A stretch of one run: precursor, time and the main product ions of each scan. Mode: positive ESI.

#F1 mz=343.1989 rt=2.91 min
strong (>30%): 145.0491 202.1060
medium (5-30%): 81.0681 102.0905 123.1163 203.1111
weak (<5%): 84.0806 99.0458 101.0238 146.0524 162.0787 228.1249 284.1848 324.2163

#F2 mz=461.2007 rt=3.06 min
strong (>30%): 459.1866 461.2007
medium (5-30%): 129.1013 216.1206
weak (<5%): 159.0667 246.1291 255.0791

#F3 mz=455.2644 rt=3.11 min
strong (>30%): 455.2637
medium (5-30%): 129.1015
weak (<5%): 72.0829 84.0826 86.0966 120.0804 136.0738 331.2257 366.8628

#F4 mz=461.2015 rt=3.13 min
strong (>30%): 459.1860 461.2019
weak (<5%): 84.0441 110.0707 120.0796 129.1020 285.1295 370.8842 459.1390

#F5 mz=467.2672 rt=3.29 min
strong (>30%): 382.2129 467.2677
medium (5-30%): 383.2170
weak (<5%): 110.0701 124.0797 129.1027 190.1236 297.1609 384.2252

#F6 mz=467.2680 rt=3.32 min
strong (>30%): 382.2128 467.2671
medium (5-30%): 383.2169

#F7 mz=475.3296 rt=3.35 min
strong (>30%): 475.3292
medium (5-30%): 120.0822 129.1031

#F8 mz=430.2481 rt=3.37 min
strong (>30%): 216.1259
medium (5-30%): 84.0829 99.0430 102.0923 115.0405 123.1171 129.1037 159.0669 202.1099 217.1302 242.1410 430.2483
weak (<5%): 145.0486 167.1157

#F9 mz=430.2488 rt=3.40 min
strong (>30%): 159.0663 216.1253
medium (5-30%): 99.0455 102.0915 115.0401 123.1179 217.1281 242.1404 430.2473
weak (<5%): 160.0709 176.0944

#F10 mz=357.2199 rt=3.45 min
strong (>30%): 123.1185 143.0961 145.0512 159.0657 202.1099 216.1252
medium (5-30%): 81.0722 84.0819 99.0453 102.0920 115.0410 217.1289 242.1407 250.1550

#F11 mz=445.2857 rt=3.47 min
strong (>30%): 150.0934 190.1242
medium (5-30%): 98.0638 105.0717 123.1189 124.0759 151.0983 191.1261 209.1337 235.1478 275.1772 360.2395

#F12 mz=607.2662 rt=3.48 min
strong (>30%): 607.2671
medium (5-30%): 110.0754 129.1030
weak (<5%): 120.0803 156.1025

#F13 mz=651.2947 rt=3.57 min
strong (>30%): 651.2960
medium (5-30%): 649.2821
weak (<5%): 70.0679 86.0987 129.1033 136.0776 475.2305 542.7927 649.1916

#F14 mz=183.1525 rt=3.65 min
strong (>30%): 72.0827
medium (5-30%): 73.0866 113.9663 174.9889 176.9850
weak (<5%): 142.9891

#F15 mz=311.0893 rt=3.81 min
strong (>30%): 108.0473 156.0151 156.0808
medium (5-30%): 92.0528 154.0639 155.0728 157.0817 173.0635 218.0269 245.1103 311.0881
weak (<5%): 110.0613 141.0564 157.0168

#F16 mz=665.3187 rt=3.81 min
strong (>30%): 665.3193
medium (5-30%): 129.1059 622.0518 663.2997
weak (<5%): 84.0842 136.0800 379.2405

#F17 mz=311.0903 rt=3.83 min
strong (>30%): 108.0474 156.0158 156.0812
medium (5-30%): 92.0523 154.0656 155.0728 157.0837 173.0635 218.0291 245.1103 311.0905
weak (<5%): 127.0539 141.0567 230.0863

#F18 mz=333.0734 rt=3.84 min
strong (>30%): 333.0732
medium (5-30%): 137.0511 145.0531 156.0814 331.2194

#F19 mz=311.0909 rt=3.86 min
strong (>30%): 108.0476 156.0160 156.0815
medium (5-30%): 92.0524 154.0657 155.0733 157.0840 173.0635 218.0295 245.1111 311.0909
weak (<5%): 127.0541 141.0573 230.0876

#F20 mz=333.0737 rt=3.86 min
strong (>30%): 333.0750
medium (5-30%): 156.0802 248.0645
weak (<5%): 123.1192 145.0577 154.0651 156.0147 161.0534

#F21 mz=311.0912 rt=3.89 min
strong (>30%): 108.0477 156.0163 156.0816
medium (5-30%): 92.0526 154.0655 155.0736 157.0846 173.0637 218.0296 245.1109 311.0915
weak (<5%): 110.0632 127.0539 230.0877

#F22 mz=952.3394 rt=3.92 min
strong (>30%): 129.1056 187.1497 215.1457 260.1148 373.2041 725.9530
medium (5-30%): 86.1000 104.0567 149.0783 261.1167 300.1285 344.1947 401.1783 790.0009

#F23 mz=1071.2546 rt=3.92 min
strong (>30%): 260.1134 373.2020
medium (5-30%): 104.0553 129.1066 149.0796 187.1504 215.1469 243.1404 261.1207 344.1902 520.2783 619.3542 903.5504 1017.6039

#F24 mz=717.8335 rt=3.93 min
strong (>30%): 86.0991 129.1060 136.0796 187.1497 260.1151
medium (5-30%): 84.0470 84.0842 102.0591 104.0562 110.0748 120.0837 149.0788 186.1302 373.2025

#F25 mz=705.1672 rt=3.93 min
strong (>30%): 86.0992 129.1062 136.0798 187.1501 260.1144
medium (5-30%): 84.0836 102.0582 104.0560 110.0743 120.0844 149.0786 215.1456 604.4090 668.9294

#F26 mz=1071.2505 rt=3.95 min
strong (>30%): 260.1133 373.1970
medium (5-30%): 86.0987 104.0562 129.1057 149.0795 187.1488 201.1310 215.1448 261.1186 300.1279 344.1922 674.9052 675.4106

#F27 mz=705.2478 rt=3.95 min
strong (>30%): 86.0988 129.1057 136.0788 260.1127
medium (5-30%): 70.0675 84.0468 84.0836 102.0573 104.0557 120.0838 149.0777 186.1281 187.1494 668.9289

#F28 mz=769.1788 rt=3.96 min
strong (>30%): 86.0990 104.0551 129.1050 136.0790 187.1490 260.1130
medium (5-30%): 70.0681 84.0839 102.0580 149.0796 215.1442 373.2015 732.9759 733.4791

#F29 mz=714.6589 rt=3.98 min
strong (>30%): 84.0823 86.0974 120.0817 129.1033 136.0765 187.1462 240.1001 258.1101 260.1097
medium (5-30%): 70.0674 102.0560 200.1431 240.1366 357.1840

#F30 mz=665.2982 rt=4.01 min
strong (>30%): 665.2994
medium (5-30%): 110.0713 129.1009 622.0415 663.2922
weak (<5%): 72.0821 120.0788 155.0797 156.0767 186.1257

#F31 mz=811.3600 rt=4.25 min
strong (>30%): 811.3602
medium (5-30%): 120.0820 129.1012
weak (<5%): 84.0790 110.0690 136.0765 159.0910 169.1345 173.1300 183.1527 184.0732 185.0904 226.1168 809.4415

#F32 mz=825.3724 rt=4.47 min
strong (>30%): 825.3722
medium (5-30%): 86.0953 129.1002 136.0748
weak (<5%): 84.0776 120.0811 155.0693 183.1506

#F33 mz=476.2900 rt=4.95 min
strong (>30%): 476.2890
medium (5-30%): 250.1769 251.1833 474.2758
weak (<5%): 391.2349 474.7655

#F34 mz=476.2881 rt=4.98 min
strong (>30%): 476.2892
medium (5-30%): 250.1771 474.2725

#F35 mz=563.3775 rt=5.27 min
strong (>30%): 563.3754
medium (5-30%): 104.1058 184.0722
weak (<5%): 125.0001 185.0757 503.1339 525.3230 542.3209 543.3338

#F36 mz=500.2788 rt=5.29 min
strong (>30%): 263.0672
medium (5-30%): 264.0713 500.2846
weak (<5%): 209.0611 241.0839 415.2338

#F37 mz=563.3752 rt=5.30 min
strong (>30%): 184.0724 563.3753
medium (5-30%): 104.1071 542.3239 543.3271
weak (<5%): 159.1178 185.0720 343.0455 524.3146

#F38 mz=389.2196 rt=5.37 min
strong (>30%): 389.2204
weak (<5%): 389.1204

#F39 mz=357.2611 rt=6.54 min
strong (>30%): 357.2601
medium (5-30%): 296.2963 341.1811

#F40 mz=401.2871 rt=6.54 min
strong (>30%): 401.2872
medium (5-30%): 184.0734 337.2062 359.1899
weak (<5%): 338.2105 341.1809 342.1788 343.1951 361.1984

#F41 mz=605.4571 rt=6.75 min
strong (>30%): 605.4559
medium (5-30%): 81.0695 93.0691 95.0851 105.0694 119.0849 121.0998 131.0850 143.0848 145.0998 184.0733 213.1632 303.2301 367.2596

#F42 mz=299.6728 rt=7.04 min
strong (>30%): 104.1065 154.9424 184.0724
medium (5-30%): 112.9899 124.9988 131.0018 136.9299 149.0118 162.9458 172.9507 190.9632 198.9676 216.9764 228.9785

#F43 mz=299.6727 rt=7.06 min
strong (>30%): 104.1064 184.0728
medium (5-30%): 86.0978 112.9908 124.9997 131.0004 149.0122 154.9411 172.9509 180.9559 190.9639 198.9679 216.9782 228.9790

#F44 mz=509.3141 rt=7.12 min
strong (>30%): 509.3147
medium (5-30%): 81.0694 184.0741 367.3193 368.3261 507.3303
weak (<5%): 336.3248 506.3550

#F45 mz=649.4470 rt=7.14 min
strong (>30%): 184.0727 649.4493
weak (<5%): 185.0750 646.4083 647.4175

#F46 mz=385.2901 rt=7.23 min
strong (>30%): 385.2911
medium (5-30%): 337.2089 338.3423 368.2552

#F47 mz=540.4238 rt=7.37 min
strong (>30%): 184.0729
medium (5-30%): 104.1061 124.9992 185.0753 283.2632 538.3881
weak (<5%): 105.1121 340.3186 341.3264 355.3256 520.3701 537.3396

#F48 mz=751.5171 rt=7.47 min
strong (>30%): 184.0722 751.5195
medium (5-30%): 146.9803 398.2468 570.5244 694.5182
weak (<5%): 86.0971 185.0766 283.0204 361.2786 376.2635 385.2762 695.5215 749.3927

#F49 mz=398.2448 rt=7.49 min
strong (>30%): 398.2445
medium (5-30%): 184.0733 337.2038 352.3541
weak (<5%): 102.0912 124.9984 163.0151 256.0000 264.2686 274.0081 353.3637 355.2163 356.2123 396.2301

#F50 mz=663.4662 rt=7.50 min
strong (>30%): 663.4656
medium (5-30%): 184.0726
weak (<5%): 179.0735 341.2896 475.3430

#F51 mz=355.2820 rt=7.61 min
strong (>30%): 355.2812
medium (5-30%): 124.9987 184.0718 264.2675 265.2737
weak (<5%): 185.0737 303.1815 317.1766 335.1846

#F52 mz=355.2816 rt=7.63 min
strong (>30%): 184.0708 355.2814
medium (5-30%): 124.9981 185.0767 264.2656 265.2742 303.1831

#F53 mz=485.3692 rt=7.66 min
strong (>30%): 184.0723 371.2654 371.7658
medium (5-30%): 198.9729 264.2647 362.2593 380.2676 380.7727

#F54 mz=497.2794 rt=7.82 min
strong (>30%): 371.2655 441.2166 497.2779
medium (5-30%): 184.0726 216.9775 258.0430 264.2697 322.3478 362.2603 362.7570 371.7668 380.2692 436.2157 494.5652

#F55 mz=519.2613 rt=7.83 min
strong (>30%): 519.2618
medium (5-30%): 184.0721 363.1702
weak (<5%): 176.9944 251.0498 307.1094 419.2392 420.2399

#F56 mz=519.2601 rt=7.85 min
strong (>30%): 519.2621
medium (5-30%): 184.0712 251.0486 307.1042 363.1711 419.2352
weak (<5%): 264.2638 371.2622 475.3100 516.2787

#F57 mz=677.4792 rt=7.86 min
strong (>30%): 184.0729 677.4813
weak (<5%): 185.0775

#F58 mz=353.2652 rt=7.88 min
strong (>30%): 184.0726 264.2666
medium (5-30%): 86.0972 124.9994 185.0757 265.2717
weak (<5%): 109.1020 149.0139

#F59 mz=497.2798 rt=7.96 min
strong (>30%): 441.2183 497.2786
medium (5-30%): 184.0736 442.2150 494.5679
weak (<5%): 133.0850 305.1552 495.5689

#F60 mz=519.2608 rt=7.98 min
strong (>30%): 519.2612
medium (5-30%): 184.0732
weak (<5%): 125.0004 251.0437 251.1393 264.2691 307.1134 363.1729 419.2311 517.2792

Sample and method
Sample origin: Mus musculus
Instrument: impact
Preparation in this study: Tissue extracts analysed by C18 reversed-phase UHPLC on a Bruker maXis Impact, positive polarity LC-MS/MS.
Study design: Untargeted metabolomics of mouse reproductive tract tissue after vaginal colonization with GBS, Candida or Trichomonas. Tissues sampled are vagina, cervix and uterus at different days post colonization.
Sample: method: C18 RP-UHPLC positive maXis Impact; material: uterus
